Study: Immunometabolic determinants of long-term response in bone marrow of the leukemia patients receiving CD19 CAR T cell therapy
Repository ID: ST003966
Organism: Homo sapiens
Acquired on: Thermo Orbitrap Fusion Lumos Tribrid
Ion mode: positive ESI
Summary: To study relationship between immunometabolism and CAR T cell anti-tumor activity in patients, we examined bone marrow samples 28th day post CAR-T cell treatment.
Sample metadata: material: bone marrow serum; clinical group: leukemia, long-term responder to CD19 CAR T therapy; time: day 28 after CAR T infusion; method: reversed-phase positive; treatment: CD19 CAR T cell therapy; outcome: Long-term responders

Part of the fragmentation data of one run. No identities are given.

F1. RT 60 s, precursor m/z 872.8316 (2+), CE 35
{"moz": [158.9639, 178.2888, 226.9514, 294.9390, 362.9260, 430.9135, 498.9009, 566.8882, 634.8755, 702.8627, 770.8500, 838.8370, 906.8239, 974.8110], "relInt": [26, 4, 100, 4, 29, 37, 12, 13, 10, 11, 10, 9, 8, 5]}

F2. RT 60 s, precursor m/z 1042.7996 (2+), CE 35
{"moz": [158.9639, 226.9514, 294.9390, 362.9260, 430.9135, 498.9009, 566.8881, 634.8754, 702.8625, 770.8497, 838.8366, 906.8239, 974.8107, 1042.7982], "relInt": [23, 100, 5, 37, 36, 17, 21, 22, 22, 13, 7, 5, 5, 5]}

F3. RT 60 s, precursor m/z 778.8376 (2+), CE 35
{"moz": [158.9640, 174.9380, 226.9516, 242.9254, 362.9263, 378.9001, 430.9138, 446.8878, 498.9012, 566.8884, 634.8760, 702.8631, 770.8505, 838.8372], "relInt": [26, 9, 100, 53, 31, 15, 36, 15, 12, 11, 9, 13, 12, 9]}

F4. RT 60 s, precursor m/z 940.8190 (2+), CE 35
{"moz": [158.9638, 226.9514, 362.9258, 430.9130, 498.9005, 566.8874, 634.8748, 702.8618, 770.8486, 838.8351, 906.8228, 974.8096, 1042.7968, 1110.7826], "relInt": [24, 100, 30, 35, 12, 14, 10, 11, 9, 8, 9, 7, 6, 6]}

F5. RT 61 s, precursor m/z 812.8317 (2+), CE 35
{"moz": [158.9635, 174.9375, 226.9511, 242.9249, 362.9255, 378.8993, 430.9127, 446.8869, 498.9001, 566.8874, 634.8747, 702.8616, 770.8486, 838.8364], "relInt": [25, 10, 100, 49, 31, 15, 37, 15, 10, 10, 10, 13, 12, 10]}

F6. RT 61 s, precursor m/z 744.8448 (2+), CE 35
{"moz": [158.9636, 178.2884, 200.9519, 216.9225, 218.9196, 226.9515, 242.9253, 336.9275, 362.9266, 378.9004, 430.9144, 446.8881, 566.8901, 702.8649], "relInt": [30, 14, 18, 15, 20, 100, 45, 9, 26, 13, 30, 10, 10, 9]}

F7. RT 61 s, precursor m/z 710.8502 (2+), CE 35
{"moz": [98.9186, 158.9636, 177.0243, 216.9223, 226.9511, 234.8935, 242.9250, 362.9254, 370.8681, 378.8994, 430.9131, 438.8556, 446.8867, 506.8433], "relInt": [23, 35, 14, 19, 100, 68, 73, 22, 30, 18, 23, 50, 18, 15]}

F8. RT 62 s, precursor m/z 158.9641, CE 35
{"moz": [62.9815, 90.9763], "relInt": [2, 100]}

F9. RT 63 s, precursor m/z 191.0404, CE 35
{"moz": [62.9815, 71.9817, 112.0191, 138.1478, 141.1480, 173.0294, 188.8880, 191.0401], "relInt": [36, 2, 1, 1, 1, 20, 1, 100]}

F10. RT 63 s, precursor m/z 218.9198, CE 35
{"moz": [59.9879, 82.9446, 95.0488, 96.1135], "relInt": [61, 70, 100, 63]}

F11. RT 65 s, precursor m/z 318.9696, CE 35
{"moz": [80.9476, 82.9446, 138.9062, 203.0524], "relInt": [100, 5, 11, 37]}

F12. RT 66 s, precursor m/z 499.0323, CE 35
{"moz": [80.9475, 82.9446, 138.9061, 200.8588, 203.0523], "relInt": [31, 10, 7, 2, 100]}

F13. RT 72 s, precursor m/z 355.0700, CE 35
{"moz": [73.0465, 74.0461, 74.0499, 91.0571, 92.0566, 92.0604, 197.0760, 198.0772, 199.0728, 216.0871, 268.0471, 269.9778, 285.0091, 286.0100], "relInt": [100, 18, 12, 84, 16, 11, 12, 25, 8, 8, 6, 6, 6, 16]}

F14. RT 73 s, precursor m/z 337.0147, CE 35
{"moz": [141.9974, 156.0131, 167.0289, 169.0447, 170.0287, 179.0654, 185.0396, 197.0760, 215.0865, 223.0554, 249.0342, 267.0450, 293.0246, 311.0349], "relInt": [4, 6, 4, 2, 4, 6, 3, 100, 32, 4, 4, 14, 5, 3]}

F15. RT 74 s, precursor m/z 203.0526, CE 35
{"moz": [43.0177, 48.0681, 65.0807, 70.0649, 92.8666, 107.8536, 181.9783, 203.0521], "relInt": [10, 9, 14, 20, 11, 12, 11, 100]}

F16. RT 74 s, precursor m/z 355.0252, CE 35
{"moz": [73.0467, 91.0573, 179.0658, 197.0762, 198.0775, 215.0868, 223.0556, 249.0348, 267.0453, 268.9782, 285.0094, 293.0250, 311.0350, 337.0139], "relInt": [75, 69, 7, 100, 3, 32, 4, 6, 18, 5, 17, 7, 6, 5]}

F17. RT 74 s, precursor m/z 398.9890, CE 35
{"moz": [61.0395, 62.9815, 80.9475, 132.0027, 160.9296, 164.9297, 229.9511, 296.9944, 311.0090, 312.9891, 336.9897, 340.9841, 354.9985, 398.9886], "relInt": [17, 61, 40, 24, 78, 21, 22, 16, 56, 11, 14, 23, 35, 100]}

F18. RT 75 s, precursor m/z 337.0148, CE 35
{"moz": [80.9477, 141.9974, 151.0249, 159.1634, 164.9198, 197.0759, 198.0771, 199.0725, 215.0315, 215.0867, 216.0875, 245.2463, 261.1386, 268.0479], "relInt": [12, 14, 8, 9, 9, 60, 100, 18, 9, 18, 45, 9, 9, 22]}

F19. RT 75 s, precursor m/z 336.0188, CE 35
{"moz": [141.9973, 166.0330, 167.0291, 169.0446, 179.0652, 196.0798, 197.0759, 214.0902, 215.0866, 223.0554, 266.0493, 267.0451, 293.0240, 311.0354], "relInt": [4, 4, 7, 5, 7, 48, 100, 18, 34, 6, 7, 14, 7, 5]}

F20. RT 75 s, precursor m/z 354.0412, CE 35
{"moz": [73.0465, 91.0570, 179.0654, 196.0798, 197.0759, 214.0903, 215.0865, 223.0556, 249.0342, 266.0490, 267.0450, 293.0247, 311.0350, 337.0139], "relInt": [12, 13, 9, 23, 100, 10, 33, 4, 6, 4, 22, 8, 6, 6]}

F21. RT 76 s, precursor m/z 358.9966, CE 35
{"moz": [73.0465, 80.9476, 91.0571, 219.0582, 234.0218, 237.0686, 245.0375, 263.0481, 271.0168, 289.0276, 307.0378, 315.0067, 333.0171, 358.9961], "relInt": [8, 11, 9, 65, 6, 35, 100, 81, 9, 53, 6, 37, 13, 8]}

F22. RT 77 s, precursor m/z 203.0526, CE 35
{"moz": [43.0177, 55.0540, 70.0649, 80.9448, 84.0806, 168.0422, 203.0520], "relInt": [12, 15, 15, 11, 22, 14, 100]}

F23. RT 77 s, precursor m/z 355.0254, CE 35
{"moz": [73.0465, 91.0571, 156.0131, 179.0654, 197.0759, 215.0865, 223.0553, 249.0344, 267.0451, 268.9780, 285.0093, 293.0248, 311.0349, 337.0143], "relInt": [65, 45, 4, 8, 100, 30, 5, 6, 16, 5, 11, 6, 5, 4]}

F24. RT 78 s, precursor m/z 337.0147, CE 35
{"moz": [141.9974, 156.0129, 167.0289, 169.0446, 170.0286, 185.0394, 197.0758, 215.0864, 223.0550, 241.0656, 249.0340, 267.0449, 285.0555, 311.0348], "relInt": [5, 9, 5, 4, 5, 4, 100, 83, 5, 6, 4, 22, 4, 9]}

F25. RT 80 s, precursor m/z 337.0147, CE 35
{"moz": [72.9610, 101.9650, 137.8314, 197.0759, 198.0770, 199.0730, 215.0865, 216.0869, 235.8639, 268.0469], "relInt": [10, 13, 12, 71, 100, 17, 20, 46, 13, 15]}

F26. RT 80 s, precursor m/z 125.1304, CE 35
{"moz": [42.0417, 45.9049, 52.0489, 60.0856, 61.0822, 61.0916, 62.0884], "relInt": [5, 3, 3, 4, 13, 100, 11]}

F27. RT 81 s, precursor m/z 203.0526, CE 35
{"moz": [55.0540, 70.0649, 73.1035, 100.0752, 149.0572, 186.8500, 203.0520], "relInt": [19, 19, 11, 22, 15, 14, 100]}

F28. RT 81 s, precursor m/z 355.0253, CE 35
{"moz": [61.0102, 73.0465, 91.0571, 179.0655, 197.0759, 215.0865, 223.0551, 249.0347, 267.0449, 268.9777, 285.0091, 293.0244, 311.0349, 337.0141], "relInt": [3, 100, 72, 6, 70, 20, 3, 3, 11, 9, 17, 6, 3, 4]}

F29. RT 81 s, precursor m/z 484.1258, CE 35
{"moz": [148.1183, 170.1001, 219.0582, 237.0690, 245.0374, 263.0479, 271.0165, 289.0273, 307.0381, 315.0066, 333.0172, 358.9960], "relInt": [100, 9, 15, 8, 27, 27, 6, 31, 3, 31, 4, 39]}

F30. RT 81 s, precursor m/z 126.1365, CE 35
{"moz": [55.0539, 62.0884, 62.0979, 63.1013, 80.1307, 81.1340, 82.1311, 82.1373], "relInt": [2, 6, 30, 4, 100, 6, 2, 9]}

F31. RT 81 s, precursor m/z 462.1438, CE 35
{"moz": [126.1361], "relInt": [100]}

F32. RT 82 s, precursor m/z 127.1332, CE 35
{"moz": [43.0177, 43.0450, 61.0776, 61.0917, 62.0885, 62.0950, 63.0918, 121.9171], "relInt": [11, 25, 10, 21, 79, 45, 100, 10]}

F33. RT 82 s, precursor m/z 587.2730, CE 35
{"moz": [126.1360, 170.0998], "relInt": [100, 3]}

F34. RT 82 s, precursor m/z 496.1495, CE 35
{"moz": [126.1361, 162.0498, 179.0657, 197.0759, 215.0865, 223.0550, 249.0344, 267.0450, 285.0555, 293.0245, 311.0350, 337.0140, 355.0243, 371.0193], "relInt": [100, 5, 5, 60, 19, 5, 14, 53, 5, 25, 18, 32, 12, 20]}

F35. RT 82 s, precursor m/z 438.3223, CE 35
{"moz": [61.0918, 126.1360, 170.0998, 176.0667, 178.0788, 222.1578, 241.2074, 269.2028, 285.1975, 313.1925, 314.1980, 331.2027, 420.3105, 438.3212], "relInt": [6, 67, 8, 8, 11, 11, 7, 26, 23, 100, 8, 27, 11, 24]}

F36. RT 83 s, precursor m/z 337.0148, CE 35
{"moz": [72.0806, 141.9975, 156.0131, 167.0292, 169.0447, 170.0291, 179.0654, 197.0761, 215.0867, 223.0553, 241.0654, 249.0350, 267.0456, 293.0255], "relInt": [4, 4, 6, 7, 4, 5, 5, 100, 34, 5, 3, 5, 11, 4]}

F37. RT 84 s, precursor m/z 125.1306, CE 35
{"moz": [46.0088, 52.9053, 61.0823, 61.0916, 62.0884, 78.9862], "relInt": [8, 9, 17, 100, 17, 10]}

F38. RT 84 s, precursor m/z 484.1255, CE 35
{"moz": [148.1180, 170.0999, 183.8443, 219.0578, 237.0683, 245.0371, 263.0477, 271.0164, 289.0271, 315.0063, 333.0167, 358.9958], "relInt": [100, 12, 2, 14, 7, 30, 26, 6, 40, 34, 4, 44]}

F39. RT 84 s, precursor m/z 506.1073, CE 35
{"moz": [60.0553, 72.0806, 90.9713, 99.1174, 126.1362, 144.0297, 155.8592, 164.0202, 170.1001, 328.1793, 466.1051, 506.1067], "relInt": [2, 2, 2, 3, 2, 2, 2, 2, 100, 3, 2, 4]}

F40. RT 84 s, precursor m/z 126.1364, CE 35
{"moz": [42.0416, 44.0462, 48.0744, 49.0584, 58.0697, 60.0743, 61.0916, 62.0885, 65.0865, 126.1360], "relInt": [15, 7, 9, 5, 7, 9, 36, 100, 14, 20]}

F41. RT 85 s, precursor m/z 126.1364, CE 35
{"moz": [40.9666, 62.0885, 63.0919, 107.9119], "relInt": [43, 75, 100, 50]}

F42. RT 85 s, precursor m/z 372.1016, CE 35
{"moz": [73.0465, 74.0461, 74.0499, 91.0570, 92.0566, 92.0603, 197.0757, 198.0772, 216.0879, 268.9778, 269.9771, 285.0091, 286.0093, 356.0691], "relInt": [100, 13, 10, 69, 13, 8, 8, 16, 7, 5, 9, 12, 16, 8]}

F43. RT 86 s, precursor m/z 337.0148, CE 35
{"moz": [141.9977, 156.0132, 167.0293, 169.0450, 170.0286, 179.0654, 183.0249, 197.0762, 215.0869, 223.0554, 249.0350, 267.0455, 293.0248, 311.0356], "relInt": [3, 7, 4, 3, 4, 6, 2, 100, 33, 3, 5, 13, 6, 4]}

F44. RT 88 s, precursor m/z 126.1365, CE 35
{"moz": [42.0416, 44.0462, 48.0744, 49.0584, 56.9645, 58.0697, 60.0743, 61.0917, 62.0885, 65.0865, 69.0334, 80.0492, 84.9594, 126.1360], "relInt": [13, 8, 8, 3, 4, 5, 10, 30, 100, 12, 3, 3, 6, 15]}

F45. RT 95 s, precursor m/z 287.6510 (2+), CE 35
{"moz": [70.0651, 72.0807, 84.0443, 87.0552, 102.0549, 115.0501, 129.1021, 141.0658, 169.0607, 175.1189, 194.6187, 274.1872, 331.2086, 388.2297], "relInt": [14, 52, 100, 21, 14, 18, 23, 21, 41, 54, 20, 25, 26, 18]}

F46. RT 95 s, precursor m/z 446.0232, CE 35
{"moz": [72.0804, 87.9904, 106.0009, 133.9625, 134.9702, 149.9907, 150.0239, 151.9730, 152.0063, 170.0168, 177.9856, 205.9803, 222.0421, 223.9911], "relInt": [6, 21, 33, 9, 6, 28, 9, 15, 10, 5, 8, 72, 6, 100]}

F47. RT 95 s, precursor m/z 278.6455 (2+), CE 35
{"moz": [70.0648, 72.0805, 84.0441, 87.0549, 115.0498, 129.1018, 141.0654, 158.0919, 169.0602, 175.1185, 194.6182, 274.1867, 331.2081, 388.2295], "relInt": [19, 62, 100, 23, 22, 29, 26, 15, 46, 78, 22, 30, 29, 17]}

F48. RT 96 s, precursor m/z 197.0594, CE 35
{"moz": [45.0302, 46.0365, 68.9968, 70.0031, 88.0135, 89.0199, 112.0135, 113.0197, 114.0261, 130.0241, 131.0302, 132.0365, 133.0429, 141.0146], "relInt": [27, 26, 15, 100, 6, 9, 5, 11, 9, 7, 15, 16, 8, 9]}

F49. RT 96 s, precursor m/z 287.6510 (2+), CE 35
{"moz": [70.0650, 72.0807, 84.0443, 87.0552, 102.0548, 115.0501, 129.1021, 141.0657, 169.0606, 175.1188, 194.6186, 274.1871, 331.2086, 388.2297], "relInt": [14, 52, 100, 20, 14, 18, 23, 22, 39, 57, 18, 24, 24, 17]}

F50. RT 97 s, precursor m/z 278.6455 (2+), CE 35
{"moz": [70.0648, 72.0805, 84.0441, 87.0550, 115.0499, 129.1020, 141.0656, 149.0231, 169.0605, 175.1188, 194.6186, 274.1874, 331.2091, 388.2306], "relInt": [22, 59, 100, 25, 23, 27, 26, 19, 55, 73, 24, 30, 27, 18]}

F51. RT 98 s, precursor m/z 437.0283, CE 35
{"moz": [116.9658, 134.9993, 161.0222, 185.9952, 187.0015, 229.0454, 230.0517, 231.0578, 233.0734, 241.0229, 255.0246, 259.0526, 277.0631, 393.0379], "relInt": [53, 25, 100, 45, 81, 31, 42, 28, 42, 63, 26, 33, 21, 22]}

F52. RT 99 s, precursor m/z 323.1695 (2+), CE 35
{"moz": [70.0649, 72.0805, 84.0441, 102.0547, 129.1020, 155.0813, 158.0923, 173.0919, 175.1189, 201.0870, 243.1451, 388.2305, 445.2525, 446.2557], "relInt": [18, 51, 42, 74, 21, 34, 13, 100, 38, 40, 10, 11, 77, 15]}

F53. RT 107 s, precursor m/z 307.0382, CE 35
{"moz": [57.0301, 58.0364, 80.9447, 98.9552, 116.9658, 153.9720, 154.9782, 155.9846, 171.9826, 172.9888, 173.9951, 201.9899, 202.9962, 213.0138], "relInt": [17, 46, 19, 17, 44, 34, 65, 62, 44, 100, 93, 13, 90, 13]}

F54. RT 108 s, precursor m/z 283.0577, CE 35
{"moz": [56.9646, 89.0595, 113.9939, 116.9658, 132.0045, 150.0150, 159.9994, 161.0056, 177.0039, 178.0101, 179.0164, 196.0207, 197.0268, 202.9964], "relInt": [91, 7, 44, 6, 29, 8, 21, 27, 9, 32, 100, 8, 32, 7]}

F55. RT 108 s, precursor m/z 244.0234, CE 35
{"moz": [57.0301, 58.0364, 80.9447, 98.9552, 116.9658, 139.9817, 153.9719, 154.9782, 155.9846, 171.9825, 172.9888, 173.9951, 197.0110, 202.9962], "relInt": [32, 33, 78, 42, 100, 37, 17, 42, 27, 28, 61, 45, 14, 33]}

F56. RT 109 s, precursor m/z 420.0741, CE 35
{"moz": [83.9622, 101.9728, 102.9790, 120.9896, 130.9740, 147.9781, 148.9845, 149.9908, 164.9793, 193.9805, 210.9848, 211.9910, 298.0216, 316.0320], "relInt": [5, 5, 6, 15, 8, 8, 83, 21, 23, 34, 6, 100, 8, 16]}

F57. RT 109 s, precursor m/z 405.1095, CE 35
{"moz": [56.9646, 158.9931, 159.9994, 161.0057, 172.9891, 177.0037, 178.0102, 179.0164, 197.0269, 202.9966, 253.9330, 265.0467, 283.0574, 301.0678], "relInt": [6, 3, 10, 40, 3, 4, 11, 100, 26, 11, 6, 5, 36, 3]}

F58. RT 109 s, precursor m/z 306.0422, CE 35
{"moz": [58.0364, 115.9696, 116.9660, 153.9822, 154.9781, 155.9847, 171.9826, 171.9924, 172.9889, 172.9989, 173.9951, 201.9900, 202.0002, 202.9962], "relInt": [58, 26, 26, 25, 49, 30, 52, 46, 93, 61, 100, 24, 54, 52]}

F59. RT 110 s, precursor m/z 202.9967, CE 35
{"moz": [43.0177, 56.0239, 56.9645, 57.0302, 58.0364, 76.0468, 80.9447, 98.9552, 102.0912, 114.9707, 116.9658, 171.9825, 172.9888, 173.9951], "relInt": [3, 23, 4, 45, 23, 3, 57, 19, 3, 5, 100, 18, 30, 13]}

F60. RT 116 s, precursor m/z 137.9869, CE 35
{"moz": [55.9341, 78.9494, 81.0695, 95.0851, 96.9599, 114.9704, 137.9864], "relInt": [5, 100, 5, 4, 24, 69, 13]}

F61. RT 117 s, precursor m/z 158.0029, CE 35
{"moz": [41.0384, 54.9466, 55.9342, 60.9862, 70.0648, 70.9415, 78.9967, 80.9447, 97.0072, 98.9552, 106.9915, 111.9679, 116.9658, 125.0021], "relInt": [5, 10, 6, 21, 5, 6, 100, 16, 88, 5, 51, 10, 12, 22]}

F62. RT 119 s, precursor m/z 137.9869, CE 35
{"moz": [55.9342, 67.0543, 78.9494, 81.0697, 95.0854, 96.9599, 114.9704, 137.9864], "relInt": [3, 2, 100, 4, 2, 23, 52, 11]}

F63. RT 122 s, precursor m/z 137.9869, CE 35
{"moz": [55.9342, 61.9468, 65.0383, 67.0541, 78.9494, 81.0695, 92.0493, 95.0852, 96.9599, 114.9704, 137.9863], "relInt": [4, 2, 3, 3, 100, 6, 3, 3, 17, 100, 12]}

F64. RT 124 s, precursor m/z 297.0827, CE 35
{"moz": [68.9236, 73.0465, 91.0570, 117.0069, 166.1641, 225.0429, 265.0184, 266.9984, 281.0498, 283.0297], "relInt": [8, 100, 60, 10, 8, 10, 11, 22, 23, 18]}

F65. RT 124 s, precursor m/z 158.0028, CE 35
{"moz": [54.9466, 55.9342, 60.9862, 63.0019, 70.0649, 70.9415, 78.9967, 80.9447, 95.0851, 97.0072, 106.9916, 111.9680, 116.9657, 125.0021], "relInt": [12, 5, 21, 5, 7, 9, 100, 14, 5, 92, 51, 11, 13, 22]}

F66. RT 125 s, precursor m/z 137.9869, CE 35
{"moz": [41.0384, 55.9342, 67.0540, 78.9494, 81.0696, 95.0851, 96.9599, 114.9704, 137.9865], "relInt": [3, 4, 4, 100, 7, 3, 22, 59, 10]}

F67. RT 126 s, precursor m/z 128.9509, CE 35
{"moz": [49.0714, 64.0408, 68.9296, 86.0961, 93.0364], "relInt": [78, 77, 75, 100, 72]}

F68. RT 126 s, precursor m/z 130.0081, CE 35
{"moz": [78.9967, 84.0440, 89.0411, 96.0044, 97.0072, 101.0976], "relInt": [69, 60, 57, 60, 100, 58]}

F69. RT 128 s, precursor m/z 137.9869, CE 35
{"moz": [55.9342, 67.0540, 78.9494, 81.0696, 95.0853, 96.9599, 114.9704, 137.9865], "relInt": [2, 2, 90, 5, 4, 18, 100, 15]}

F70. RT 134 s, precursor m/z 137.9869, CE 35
{"moz": [55.9342, 61.9468, 78.9494, 81.0695, 95.0852, 96.9599, 114.9704, 137.9864], "relInt": [3, 2, 94, 7, 3, 17, 100, 14]}

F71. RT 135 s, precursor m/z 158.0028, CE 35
{"moz": [54.9466, 55.9342, 60.9862, 70.0648, 70.9415, 78.9967, 79.9486, 80.9447, 97.0072, 98.9552, 106.9915, 111.9679, 116.9657, 125.0021], "relInt": [13, 5, 20, 7, 9, 100, 6, 17, 89, 7, 57, 9, 12, 23]}

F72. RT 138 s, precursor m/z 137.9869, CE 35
{"moz": [55.9342, 61.9467, 78.9494, 79.0540, 81.0696, 92.0573, 95.0854, 96.9600, 110.0597, 114.9705, 124.9660, 137.9864], "relInt": [3, 2, 100, 2, 5, 2, 3, 23, 2, 45, 2, 9]}

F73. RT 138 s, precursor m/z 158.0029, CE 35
{"moz": [43.0177, 54.9466, 60.9862, 70.0649, 70.9415, 78.9967, 79.9486, 80.9447, 97.0073, 106.9916, 111.9680, 115.9695, 116.9658, 125.0021], "relInt": [4, 8, 9, 3, 8, 48, 4, 12, 100, 26, 7, 4, 14, 27]}

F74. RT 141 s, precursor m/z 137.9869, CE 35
{"moz": [55.9342, 61.9468, 65.0385, 78.9494, 81.0696, 95.0853, 96.9600, 110.0599, 114.9705, 137.9864], "relInt": [3, 3, 3, 100, 7, 3, 16, 3, 99, 13]}

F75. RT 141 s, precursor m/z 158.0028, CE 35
{"moz": [54.9467, 60.9862, 63.0019, 67.0539, 70.0648, 70.9415, 78.9967, 80.9448, 97.0072, 98.9553, 106.9916, 111.9679, 116.9658, 125.0021], "relInt": [13, 19, 5, 5, 5, 8, 100, 16, 80, 5, 43, 10, 13, 21]}

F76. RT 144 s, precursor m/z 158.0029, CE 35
{"moz": [43.0177, 54.9466, 55.9342, 60.9862, 70.9415, 78.9967, 80.9447, 95.0852, 97.0072, 98.9552, 106.9916, 111.9679, 116.9658, 125.0021], "relInt": [4, 10, 5, 21, 9, 100, 15, 5, 88, 6, 51, 9, 11, 21]}

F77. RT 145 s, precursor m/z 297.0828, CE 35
{"moz": [50.0431, 66.0574, 73.0465, 78.9415, 91.0570, 225.0423, 266.9987, 275.2376, 275.2559, 281.0513, 283.0297], "relInt": [7, 9, 100, 8, 54, 11, 20, 9, 9, 31, 21]}

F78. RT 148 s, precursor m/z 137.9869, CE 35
{"moz": [55.9343, 61.9466, 78.9494, 81.0695, 95.0850, 96.9599, 114.9704, 137.9864], "relInt": [3, 2, 100, 6, 2, 22, 57, 12]}

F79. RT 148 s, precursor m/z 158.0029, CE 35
{"moz": [54.9467, 60.9862, 70.0649, 70.9415, 78.9967, 79.9486, 80.9447, 97.0072, 98.9553, 106.9915, 111.9679, 115.9696, 116.9658, 125.0021], "relInt": [12, 21, 6, 9, 100, 5, 15, 94, 6, 52, 13, 4, 13, 23]}

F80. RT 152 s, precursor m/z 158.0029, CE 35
{"moz": [54.9466, 60.9862, 70.0648, 70.9415, 78.9967, 79.9485, 80.9447, 95.0852, 97.0072, 98.9553, 106.9915, 111.9679, 116.9657, 125.0020], "relInt": [15, 24, 6, 8, 100, 5, 17, 5, 95, 6, 51, 10, 13, 22]}

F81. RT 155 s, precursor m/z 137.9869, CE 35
{"moz": [55.9343, 67.0539, 78.9494, 79.0541, 81.0695, 82.0729, 95.0852, 96.9600, 114.9705, 137.9864], "relInt": [2, 2, 100, 2, 5, 2, 3, 20, 56, 11]}

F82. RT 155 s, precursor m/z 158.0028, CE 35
{"moz": [54.9466, 55.9341, 60.9862, 63.0019, 70.0648, 70.9415, 78.9967, 80.9447, 97.0072, 98.9553, 106.9915, 111.9679, 116.9658, 125.0021], "relInt": [16, 6, 21, 5, 5, 10, 100, 20, 90, 5, 53, 12, 11, 24]}

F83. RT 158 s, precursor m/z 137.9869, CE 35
{"moz": [55.9342, 65.0384, 67.0541, 78.9494, 81.0696, 95.0853, 96.9600, 110.0596, 114.9705, 137.9865], "relInt": [3, 3, 2, 100, 6, 3, 20, 3, 62, 13]}

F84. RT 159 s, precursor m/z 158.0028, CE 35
{"moz": [43.0177, 54.9467, 55.9341, 60.9862, 70.0648, 70.9415, 78.9967, 79.9486, 80.9447, 97.0073, 106.9916, 111.9680, 116.9658, 125.0021], "relInt": [4, 14, 5, 19, 7, 8, 100, 4, 17, 91, 51, 12, 12, 26]}

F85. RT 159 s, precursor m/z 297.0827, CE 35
{"moz": [55.9607, 73.0465, 91.0570, 143.1576, 178.8307, 225.0422, 266.9983, 281.0509, 283.0298], "relInt": [7, 100, 50, 6, 6, 12, 19, 22, 21]}

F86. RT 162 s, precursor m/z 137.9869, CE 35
{"moz": [67.0540, 78.9494, 81.0695, 95.0852, 96.9599, 114.9704, 137.9864], "relInt": [2, 100, 6, 3, 19, 52, 11]}

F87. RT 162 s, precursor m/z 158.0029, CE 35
{"moz": [43.0177, 54.9466, 55.0540, 60.9862, 70.0648, 70.9415, 78.9967, 80.9447, 97.0073, 98.9552, 106.9916, 111.9680, 116.9658, 125.0021], "relInt": [4, 13, 3, 21, 4, 8, 100, 18, 86, 5, 52, 8, 12, 18]}

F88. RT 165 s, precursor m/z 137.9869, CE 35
{"moz": [55.9342, 78.9494, 81.0696, 92.0492, 92.0572, 95.0852, 96.9599, 114.9704, 137.9865], "relInt": [3, 100, 6, 2, 2, 4, 19, 57, 10]}

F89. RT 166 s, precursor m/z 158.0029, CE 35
{"moz": [43.0177, 54.9466, 55.9342, 60.9862, 70.0648, 70.9415, 78.9967, 80.9447, 97.0072, 98.9553, 106.9915, 111.9679, 116.9657, 125.0021], "relInt": [5, 13, 6, 18, 5, 8, 100, 14, 85, 4, 44, 11, 10, 22]}

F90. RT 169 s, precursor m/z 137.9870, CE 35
{"moz": [61.9467, 65.0384, 67.0540, 78.9494, 81.0696, 95.0853, 96.9599, 114.9705, 137.9864], "relInt": [2, 2, 2, 100, 5, 3, 22, 54, 9]}

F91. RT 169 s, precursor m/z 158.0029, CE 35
{"moz": [54.9467, 55.9342, 60.9862, 70.0649, 70.9415, 78.9967, 79.9485, 80.9447, 97.0072, 98.9553, 106.9916, 111.9679, 116.9658, 125.0021], "relInt": [12, 5, 20, 5, 9, 100, 5, 16, 88, 4, 51, 13, 13, 23]}
